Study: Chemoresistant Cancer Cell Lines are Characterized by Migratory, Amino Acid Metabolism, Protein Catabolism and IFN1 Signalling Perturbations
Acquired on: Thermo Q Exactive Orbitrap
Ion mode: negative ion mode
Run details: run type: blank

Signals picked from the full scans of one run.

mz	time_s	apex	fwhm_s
477.661	100	1.3e5	20
549.271	100	1.2e5	14
189.872	101	1.1e5	11
319.760	102	1.7e5	28
90.028	102	1.5e5	12
257.238	102	1.5e5	8
117.075	102	1.2e5	48
205.812	103	3.5e5	31
203.814	103	2.7e5	5
456.662	103	1.7e5	42
214.859	103	1.2e5	22
157.087	103	1.1e5	10
564.562	103	2.2e5	63
481.628	103	1.5e5	9
207.865	104	2.0e5	8
648.496	104	1.9e5	50
101.024	105	2.6e5	15
483.626	105	2.4e5	67
122.967	105	1.9e5	51
203.803	105	1.6e5	5
205.806	106	2.0e5	9
414.624	106	1.6e5	28
396.693	107	2.3e5	60
132.929	107	1.6e5	28
483.657	107	1.6e5	8
195.872	107	1.1e5	28
188.903	108	2.1e5	30
245.986	108	1.2e5	6
467.662	108	1.1e5	9
187.857	109	1.7e5	11
183.138	109	1.3e5	39
90.028	109	1.2e5	10
123.897	110	1.6e5	14
566.561	110	1.5e5	6
411.692	110	1.3e5	5
115.076	111	1.4e5	13
222.804	111	1.2e5	8
298.189	112	1.5e5	4
131.035	112	1.3e5	8
454.664	113	1.9e5	17
